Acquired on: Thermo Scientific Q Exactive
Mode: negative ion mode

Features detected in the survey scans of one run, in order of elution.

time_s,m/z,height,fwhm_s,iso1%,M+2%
342,138.056,3.2e4,4,-,-
342,193.108,3.2e4,4,-,-
342,196.025,3.2e4,4,-,-
342,125.061,3.0e4,6,-,-
342,88.040,1.7e5,8,-,-
342,150.002,1.6e5,10,-,-
342,224.165,1.1e5,8,-,-
342,289.026,6.3e4,7,-,-
342,136.017,5.6e4,9,-,-
342,151.051,5.4e4,10,-,-
342,122.024,5.4e4,8,-,-
342,245.103,4.4e4,4,-,-
342,175.061,4.3e4,4,-,-
342,177.092,4.2e4,6,-,-
342,168.030,3.7e4,5,-,-
342,118.030,3.4e4,6,-,-
342,223.028,3.3e4,7,-,-
342,242.176,3.0e4,6,-,-
343,281.108,2.0e5,4,-,-
343,179.918,8.1e4,6,-,-
343,82.041,7.6e4,8,-,-
343,112.041,7.5e4,10,-,-
343,149.024,5.4e4,8,-,-
343,181.917,5.2e4,3,-,-
343,96.960,5.1e4,7,-,-
343,90.028,4.7e4,7,-,-
343,118.092,4.1e4,4,-,-
343,87.020,3.9e4,6,-,-
343,297.243,3.4e4,5,-,-
343,199.134,3.3e4,9,-,-
343,572.860,3.1e4,3,-,-
344,101.024,2.8e5,9,-,-
344,251.071,2.3e5,9,-,-
344,103.040,2.3e5,13,-,-
344,186.103,1.6e5,8,-,-
344,174.992,1.3e5,8,-,-
344,173.956,1.1e5,3,-,-
344,123.057,1.1e5,8,-,-
344,213.015,5.1e4,6,-,-
344,376.906,3.8e4,6,-,-
344,134.866,2.7e5,2,-,-
344,171.958,2.5e5,4,-,-
344,94.981,2.0e5,8,-,-
344,180.923,1.8e5,2,-,-
344,148.907,1.7e5,2,-,-
344,155.874,1.6e5,2,-,-
344,145.050,1.6e5,6,-,-
344,126.056,1.6e5,8,-,-
344,219.002,1.4e5,5,-,-
344,116.929,1.1e5,4,-,-
344,95.025,7.1e4,9,-,-
344,172.958,5.0e4,3,-,-
344,182.921,4.2e4,2,-,-
345,114.936,3.0e5,6,-,-
345,74.024,2.4e5,2,-,-
345,162.940,2.3e5,2,-,-
345,104.021,2.3e5,4,-,-
345,122.033,2.1e5,13,-,-
345,158.939,2.0e5,4,-,-
345,156.912,1.5e5,5,-,-
345,116.935,1.4e5,8,-,-
345,128.035,8.6e4,8,-,-
345,96.970,6.6e4,8,-,-
345,82.030,6.1e4,6,-,-
345,278.929,5.6e4,5,-,-
345,164.042,4.9e4,3,-,-
345,102.056,4.5e4,8,-,-
345,235.974,4.1e4,9,-,-
345,79.957,3.6e4,4,-,-
345,136.991,3.5e4,8,-,-
345,159.066,9.3e4,8,-,-
345,333.155,8.3e4,2,-,-
345,157.050,7.2e4,6,-,-
345,166.051,5.8e4,3,-,-
345,135.971,5.6e4,6,-,-
345,245.043,5.3e4,8,-,-
345,108.046,4.3e4,10,-,-
345,213.113,3.2e4,8,-,-
346,418.974,1.7e5,2,-,-
346,278.986,1.4e5,2,-,-
346,265.075,1.4e5,2,-,-
346,328.984,1.3e5,3,-,-
346,519.348,9.9e4,2,-,-
346,137.991,6.8e4,3,-,-
346,156.001,6.5e4,7,-,-
347,225.994,1.8e5,2,-,-
347,381.009,3.4e5,3,-,-
347,528.066,2.4e5,3,-,-
347,813.014,2.3e5,2,-,-
347,895.016,2.0e5,3,-,-
347,157.123,1.5e5,2,-,-
347,82.002,1.4e5,4,-,-
347,627.018,9.9e4,3,-,-
348,365.031,1.8e5,5,-,-
348,124.002,3.0e5,4,-,-
348,198.975,2.2e5,7,-,-
348,545.015,1.7e5,4,-,-
348,769.024,9.4e4,3,-,-
349,225.027,2.8e5,17,-,-
349,226.027,2.6e5,10,-,-
349,157.012,9.5e4,3,-,-
350,537.016,3.4e5,10,-,-
350,604.014,3.0e5,3,-,-
350,798.546,2.9e5,4,-,-
350,636.043,2.4e5,4,-,-
350,374.006,9.5e4,12,-,-
350,282.975,8.2e4,10,-,-
351,203.032,2.9e5,10,-,-
351,619.019,2.6e5,7,-,-
351,632.526,2.5e5,6,-,-
351,551.442,2.5e5,6,-,-
351,82.003,2.3e5,5,-,-
351,891.525,2.0e5,6,-,-
351,839.547,8.6e4,10,-,-
351,128.005,2.3e5,3,-,-
351,633.538,2.1e5,5,-,-
351,714.427,1.8e5,6,-,-
351,113.993,7.3e4,6,-,-
352,526.987,2.0e5,4,-,-
352,701.022,1.8e5,7,-,-
352,85.595,8.7e4,11,-,-
352,80.925,5.4e4,4,-,-
353,155.032,1.7e5,6,-,-
353,292.003,9.0e4,8,-,-
353,800.050,8.5e4,4,-,-
353,305.078,7.4e4,5,-,-
353,140.985,2.2e5,8,-,-
353,691.187,1.7e5,11,-,-
354,362.982,3.6e5,13,-,-
354,141.037,3.4e5,5,-,-
354,141.038,3.1e5,7,-,-
354,645.517,2.7e5,8,-,-
354,633.548,1.8e5,8,-,-
354,932.526,1.8e5,6,-,-
354,140.839,1.4e5,3,-,-
354,809.523,2.4e5,12,-,-
354,468.698,2.3e5,6,-,-
355,768.521,3.3e5,8,-,-
355,897.499,3.1e5,16,-,-
355,718.046,1.9e5,7,-,-
355,986.010,1.7e5,10,-,-
355,577.549,7.5e4,13,-,-
356,124.002,3.2e5,12,-,-
356,82.003,2.1e5,6,-,-
356,973.528,1.5e5,4,-,-
356,97.026,6.1e4,6,-,-
356,932.025,3.5e5,14,-,-
356,210.000,2.7e5,10,-,-
356,444.985,2.4e5,12,-,-
357,528.066,3.5e5,15,-,-
357,727.520,2.9e5,6,-,-
357,610.069,2.2e5,8,-,-
357,740.003,1.9e5,11,-,-
357,130.060,1.9e5,3,-,-
357,692.072,1.8e5,9,-,-
357,223.916,6.1e4,10,-,-
357,973.027,2.6e5,3,-,-
357,591.024,2.5e5,9,-,-
357,627.018,9.8e4,8,-,-
357,387.786,6.3e4,7,-,-
358,463.012,3.3e5,12,-,-
358,686.519,3.3e5,2,-,-
358,74.024,1.9e5,3,-,-
358,447.034,1.7e5,3,-,-
358,197.043,1.6e5,7,-,-
358,364.979,1.4e5,11,-,-
358,563.013,8.5e4,4,-,-
358,201.057,2.8e5,15,-,-
358,553.011,2.6e5,10,-,-
358,365.032,2.1e5,16,-,-
358,780.502,1.3e5,2,-,-
358,304.968,7.0e4,6,-,-
358,529.037,6.9e4,8,-,-
358,411.991,6.4e4,7,-,-
359,428.022,2.0e5,8,-,-
359,545.015,1.6e5,9,-,-
359,264.016,1.4e5,8,-,-
359,141.077,1.3e5,6,-,-
359,140.957,1.2e5,5,-,-
360,141.124,2.4e5,17,-,-
360,862.003,2.1e5,8,-,-
360,822.005,2.0e5,5,-,-
360,130.060,1.7e5,3,-,-
360,774.075,1.6e5,3,-,-
360,728.021,1.3e5,3,-,-
361,140.910,2.9e5,10,-,-
361,141.052,1.6e5,7,-,-
361,697.998,2.6e5,7,46,-
361,82.003,2.0e5,7,-,-
361,137.991,1.7e5,14,-,-
361,944.005,1.5e5,6,-,-
362,780.000,2.1e5,7,-,-
362,140.838,1.6e5,3,-,-
362,469.351,1.6e5,4,-,-
362,365.063,1.4e5,2,-,-
362,533.991,1.0e5,8,-,-
362,862.506,5.2e4,6,-,-
362,551.442,4.8e4,2,-,-
362,447.035,1.9e5,5,-,-
362,791.979,1.6e5,5,-,-
362,873.983,1.2e5,2,-,-
362,390.294,1.1e5,17,-,-
362,199.009,9.0e4,6,-,-
363,615.994,2.1e5,4,41,-
363,417.322,1.8e5,24,-,-
363,657.497,1.1e5,5,-,-
363,832.981,5.5e4,2,-,-
363,386.785,2.9e5,5,-,-
363,447.066,9.8e4,5,-,-
363,739.501,9.4e4,3,-,-
363,635.015,8.6e4,10,-,-
363,116.043,4.3e4,3,-,-
363,382.012,3.7e4,6,-,-
364,346.019,2.6e5,10,15,-
364,668.976,1.5e5,3,-,-
364,92.975,1.5e5,42,-,-
364,468.706,1.4e5,5,-,-
364,142.996,1.2e5,6,-,-
364,709.978,8.4e4,6,-,-
364,327.046,8.0e4,4,-,-
364,243.009,4.4e4,5,-,-
364,364.979,4.0e4,4,-,-
364,486.006,3.0e4,5,-,-
365,627.975,1.2e5,3,-,-
365,762.960,8.4e4,8,-,-
365,529.069,3.4e4,6,-,-
365,283.029,3.3e5,18,-,-
365,238.994,2.2e5,11,-,-
365,119.054,1.4e5,11,-,-
365,750.979,1.1e5,7,-,-
365,464.015,8.7e4,5,-,-
365,211.059,7.6e4,6,-,-
365,137.028,6.9e4,8,-,-
365,519.317,3.5e4,7,-,-
366,285.026,3.1e4,4,-,-
366,586.974,1.3e5,2,-,-
366,614.985,7.8e4,6,-,-
366,619.019,6.7e4,7,-,-
366,730.049,6.1e4,5,-,-
367,131.091,1.2e5,3,-,-
367,180.957,1.1e5,14,-,-
367,283.060,9.0e4,10,-,-
367,435.223,8.0e4,5,-,-
367,319.176,7.5e4,6,-,-
367,165.028,7.3e4,6,-,-
367,181.035,6.3e4,5,-,-
367,345.192,6.1e4,7,-,-
367,307.997,2.7e5,12,-,-
367,238.031,1.6e5,7,-,-
367,197.049,9.6e4,6,-,-
367,346.260,9.2e4,9,-,-
367,377.218,8.1e4,5,-,-
367,124.052,7.8e4,3,-,-
367,648.046,7.7e4,6,-,-
367,239.060,6.0e4,19,-,-
367,139.077,4.9e4,7,-,-
367,263.150,4.4e4,5,-,-
368,320.034,3.4e5,7,-,-
368,225.994,3.1e5,11,-,-
368,141.001,2.7e5,5,-,-
368,402.037,2.7e5,7,-,-
368,459.327,2.5e5,11,35,-
368,265.075,2.5e5,8,-,-
368,472.003,1.7e5,6,-,-
368,328.984,1.6e5,30,-,-
368,484.040,1.6e5,7,-,-
368,305.160,1.5e5,7,-,-
368,566.043,1.4e5,5,-,-
368,163.024,1.1e5,5,-,-
368,477.270,1.0e5,6,-,-
368,449.239,9.3e4,5,-,-
368,352.213,9.3e4,7,-,-
368,361.187,8.4e4,6,-,-
368,171.027,7.9e4,5,-,-
368,417.213,6.5e4,6,-,-
368,387.203,5.4e4,4,-,-
368,235.121,4.6e4,5,-,-
368,363.203,1.7e5,10,16,-
368,135.045,1.3e5,559,-,-
368,120.017,1.2e5,5,-,-
368,421.244,1.2e5,8,-,-
368,164.072,1.1e5,47,-,-
368,519.347,1.0e5,6,37,-
368,335.171,1.0e5,4,-,-
368,532.982,1.0e5,4,-,-
368,241.108,9.8e4,6,-,-
368,273.134,8.3e4,5,-,-
368,95.050,8.3e4,5,-,-
368,180.038,7.5e4,10,-,-
368,321.192,6.7e4,8,-,-
368,347.171,6.5e4,6,-,-
368,395.192,6.0e4,5,-,-
368,535.312,5.3e4,6,-,-
368,418.325,4.5e4,5,-,-
368,327.181,4.5e4,6,-,-
368,465.234,4.2e4,4,-,-
369,379.197,2.2e5,6,25,-
369,164.039,1.5e5,11,-,-
369,309.068,1.2e5,4,-,-
369,317.160,1.2e5,8,-,-
369,111.045,1.1e5,6,-,-
369,435.260,9.0e4,3,-,-
369,451.255,8.2e4,3,-,-
369,461.275,8.1e4,7,-,-
369,391.071,7.9e4,3,-,-
369,495.280,7.2e4,5,-,-
369,507.280,6.6e4,5,-,-
369,331.140,6.6e4,3,-,-
369,379.234,6.6e4,3,-,-
369,195.102,6.6e4,6,-,-
369,153.092,6.3e4,3,-,-
369,291.145,6.1e4,5,-,-
369,511.275,6.1e4,2,-,-
369,357.192,5.9e4,7,-,-
369,493.265,5.7e4,3,-,-
369,535.291,5.5e4,5,-,-
369,303.181,5.2e4,5,-,-
369,217.108,5.2e4,4,-,-
369,329.160,4.8e4,6,-,-
369,491.286,4.6e4,8,-,-
369,151.051,4.5e4,25,-,-
369,359.208,4.2e4,5,-,-
369,316.979,4.1e4,3,-,-
369,421.208,4.1e4,3,-,-
369,343.176,4.1e4,6,-,-
369,109.066,3.9e4,5,-,-
369,385.223,3.9e4,3,-,-
370,97.066,1.9e5,9,-,-
370,437.239,1.7e5,8,22,-
370,99.045,1.7e5,10,-,-
370,259.091,1.4e5,3,-,-
370,168.066,1.4e5,6,-,-
370,333.155,1.4e5,5,-,-
370,259.118,1.3e5,4,-,-
370,246.042,1.3e5,5,-,-
370,391.197,1.1e5,6,-,-
370,321.155,9.5e4,4,-,-
370,375.202,9.4e4,7,-,-
370,277.129,9.4e4,4,-,-
370,137.061,8.8e4,6,-,-
370,433.244,7.9e4,7,-,-
370,403.233,7.9e4,5,-,-
370,393.213,7.9e4,5,-,-
370,215.065,7.8e4,3,-,-
370,453.234,7.3e4,3,-,-
370,275.150,7.2e4,6,-,-
370,373.187,7.1e4,7,-,-
370,405.213,7.1e4,6,-,-
370,479.286,7.0e4,6,-,-
370,331.176,6.8e4,5,-,-
370,149.024,6.3e4,54,-,-
370,145.087,6.1e4,25,-,-
370,389.218,5.9e4,3,-,-
370,431.228,5.7e4,3,-,-
370,463.255,5.6e4,6,-,-
370,407.192,5.5e4,3,-,-
370,417.249,5.1e4,4,-,-
370,109.030,5.0e4,8,-,-
370,151.076,4.9e4,4,-,-
370,194.988,4.9e4,6,-,-
370,153.056,4.7e4,5,-,-
370,221.155,4.5e4,5,-,-
370,345.156,4.0e4,6,-,-
370,239.129,3.7e4,5,-,-
370,287.150,3.3e4,3,-,-
370,230.039,3.0e5,8,-,-
370,279.092,2.8e5,14,-,-
370,105.955,2.2e5,4,-,-
370,311.169,2.0e5,7,10,-
370,325.184,1.5e5,7,-,-
370,193.065,1.2e5,5,-,-
370,299.150,1.1e5,7,-,-
370,244.130,1.1e5,2,-,-
370,297.153,9.4e4,5,-,-
370,301.166,6.5e4,4,-,-
370,289.129,5.8e4,5,-,-
370,87.020,5.5e4,15,-,-
370,125.097,5.4e4,8,-,-
370,196.011,5.1e4,3,-,-
370,300.009,4.5e4,15,-,-
370,127.077,4.4e4,197,-,-
370,213.964,4.2e4,3,-,-
370,235.974,4.1e4,27,-,-
370,461.239,4.0e4,4,-,-
370,225.113,3.6e4,3,-,-
370,249.016,3.5e4,4,-,-
371,130.061,2.7e5,66,-,-
371,224.165,8.3e4,12,-,-
371,215.051,7.9e4,15,-,-
371,112.041,7.4e4,195,-,-
371,118.041,7.2e4,89,-,-
371,129.976,6.3e4,3,-,-
371,184.098,6.1e4,9,-,-
371,163.062,4.7e4,5,-,-
371,97.029,4.3e4,7,-,-
371,165.067,3.7e4,10,-,-
371,140.975,4.8e4,6,-,-
372,105.955,2.4e5,27,-,-
372,140.856,5.3e4,5,-,-
372,144.045,4.7e4,57,-,-
